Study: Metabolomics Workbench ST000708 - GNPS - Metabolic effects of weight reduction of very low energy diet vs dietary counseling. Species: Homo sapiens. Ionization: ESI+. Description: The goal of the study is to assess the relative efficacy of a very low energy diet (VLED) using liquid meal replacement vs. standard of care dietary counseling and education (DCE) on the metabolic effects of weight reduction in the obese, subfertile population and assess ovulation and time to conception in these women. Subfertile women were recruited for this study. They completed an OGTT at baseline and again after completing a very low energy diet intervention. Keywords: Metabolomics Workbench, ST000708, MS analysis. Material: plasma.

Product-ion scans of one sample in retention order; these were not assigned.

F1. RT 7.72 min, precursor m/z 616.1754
[616.170, 999],[557.163, 113],[614.220, 22],[498.151, 20],[599.499, 10],[557.131, 9]

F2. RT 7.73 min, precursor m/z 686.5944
[669.542, 999],[339.290, 647],[387.289, 495],[651.531, 325],[313.254, 188],[295.241, 81],[213.163, 55],[265.249, 45],[389.299, 41]

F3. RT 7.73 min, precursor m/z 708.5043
[708.508, 999],[663.452, 445],[607.371, 173],[551.322, 161],[495.261, 121],[607.394, 115],[663.503, 103],[593.534, 80],[664.471, 49],[88.115, 44]

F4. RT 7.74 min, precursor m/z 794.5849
[794.595, 999],[132.139, 141],[389.305, 53],[653.580, 50],[653.543, 47],[378.281, 39],[699.252, 36],[639.562, 23],[184.074, 20],[361.278, 18]

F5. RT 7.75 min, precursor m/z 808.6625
[808.661, 999],[509.382, 253],[603.538, 164],[667.593, 121],[628.595, 118],[773.614, 105],[227.131, 55],[264.271, 49],[511.417, 44],[507.362, 42]

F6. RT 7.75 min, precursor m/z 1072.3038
[1072.307, 999],[355.065, 118],[371.102, 109],[445.115, 91],[1037.274, 70],[429.079, 54],[503.106, 48],[281.053, 45],[429.098, 37],[1037.246, 34]

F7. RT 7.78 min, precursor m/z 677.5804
[677.579, 999],[59.064, 255],[579.542, 199],[617.180, 173],[660.516, 52],[413.274, 25],[616.172, 23],[579.504, 15],[379.286, 12]

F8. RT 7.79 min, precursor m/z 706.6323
[88.113, 999],[605.482, 767],[237.114, 370],[548.449, 313],[100.115, 267],[548.476, 250],[547.440, 250],[548.430, 188],[413.273, 163],[689.651, 140]

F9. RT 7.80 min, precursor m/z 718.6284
[718.630, 999],[603.531, 369],[100.113, 248],[658.472, 81],[577.541, 76],[341.303, 69],[313.276, 46],[321.210, 43],[319.190, 35],[83.090, 32]

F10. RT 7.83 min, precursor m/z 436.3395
[436.342, 999],[391.285, 590],[149.023, 569],[167.032, 133],[279.162, 129],[213.935, 75],[419.326, 74],[419.309, 68],[261.152, 39],[88.113, 28]

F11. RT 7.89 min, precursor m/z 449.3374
[449.337, 999],[59.063, 728],[420.314, 49]

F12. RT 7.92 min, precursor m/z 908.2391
[908.239, 999],[823.672, 306],[371.099, 242],[355.068, 181],[445.117, 140],[281.053, 73],[341.015, 60],[429.083, 59],[429.097, 56],[764.598, 47]

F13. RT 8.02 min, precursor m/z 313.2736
[313.276, 999],[149.022, 391],[91.056, 249],[205.087, 85],[257.245, 54],[239.235, 36],[57.074, 33],[71.087, 31],[109.103, 29],[85.103, 19]

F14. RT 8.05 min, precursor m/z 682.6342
[682.626, 999],[665.452, 519],[88.112, 493],[665.474, 311],[600.502, 216],[609.415, 160],[646.599, 150],[665.495, 137],[497.248, 118],[664.474, 91]

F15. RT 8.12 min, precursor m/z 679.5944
[679.595, 999],[59.064, 124],[601.509, 24],[592.405, 19],[341.302, 18],[581.543, 14],[577.520, 14],[88.113, 14],[245.244, 6]

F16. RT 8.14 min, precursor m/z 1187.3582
[1187.354, 999],[837.683, 610],[877.159, 289],[838.690, 197],[837.662, 164],[877.675, 144],[916.669, 103],[838.653, 85],[876.628, 80],[864.117, 60]

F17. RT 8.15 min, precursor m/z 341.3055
[341.303, 999],[282.140, 67],[149.129, 42],[57.073, 39],[285.271, 39],[165.070, 37],[152.064, 35],[71.087, 34],[185.095, 31],[137.134, 27]

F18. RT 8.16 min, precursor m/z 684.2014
[684.203, 999],[429.088, 309],[341.017, 207],[355.070, 126],[221.084, 52],[281.052, 42],[207.031, 32],[400.988, 30],[266.997, 29],[147.066, 15]

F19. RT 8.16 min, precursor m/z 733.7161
[733.706, 999],[88.112, 245],[628.599, 166],[646.587, 96],[610.608, 93],[646.612, 84],[638.160, 72],[628.629, 71],[651.532, 24],[616.175, 23]

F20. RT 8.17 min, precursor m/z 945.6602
[945.661, 999],[799.486, 481],[219.173, 425],[799.560, 270],[564.345, 202],[346.177, 198],[837.667, 185],[782.513, 178],[414.258, 130],[217.152, 125]

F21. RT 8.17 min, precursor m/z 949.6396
[949.648, 999],[219.175, 241],[889.630, 229],[764.428, 227],[876.535, 211],[255.137, 175],[876.564, 124],[820.484, 120],[932.601, 113],[837.684, 109]

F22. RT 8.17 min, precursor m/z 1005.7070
[932.614, 999],[255.144, 404],[219.177, 336],[837.691, 287],[838.684, 271],[876.578, 245],[311.197, 243],[988.673, 173],[876.536, 163],[423.328, 136]

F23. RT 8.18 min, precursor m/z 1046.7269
[1046.724, 999],[837.666, 102],[59.063, 23],[838.675, 15]

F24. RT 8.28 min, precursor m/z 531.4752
[531.478, 999],[419.358, 750],[475.417, 561],[107.052, 533],[149.061, 293],[167.072, 289],[419.387, 206],[141.184, 80]

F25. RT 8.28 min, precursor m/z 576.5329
[576.539, 999],[559.379, 275],[447.250, 74],[102.127, 68],[516.316, 64],[277.230, 53],[133.085, 41],[89.058, 13]

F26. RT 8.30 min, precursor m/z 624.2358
[624.231, 999],[221.083, 411],[295.099, 285],[281.049, 109],[147.064, 109],[607.195, 102],[355.070, 88],[429.093, 81],[369.146, 75],[207.034, 71]

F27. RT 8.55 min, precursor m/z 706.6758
[706.683, 999],[59.062, 102],[629.534, 73],[646.462, 33],[409.342, 26],[319.203, 23],[308.289, 23],[688.649, 17],[630.619, 16],[647.544, 8]

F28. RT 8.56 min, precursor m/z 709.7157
[619.506, 999],[709.710, 764],[650.149, 330],[627.531, 175],[297.145, 154],[656.560, 127],[88.110, 118],[692.480, 105],[608.393, 98],[563.446, 95]

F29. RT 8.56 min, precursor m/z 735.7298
[735.733, 999],[88.113, 201],[648.627, 145],[630.610, 115],[630.589, 40],[630.634, 27],[653.551, 21],[612.578, 20],[612.641, 20],[733.405, 16]

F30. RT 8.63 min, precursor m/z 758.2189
[758.220, 999],[281.051, 183],[503.106, 142],[429.088, 101],[341.017, 87],[415.034, 61],[355.069, 60],[221.083, 37],[147.065, 20],[207.032, 17]
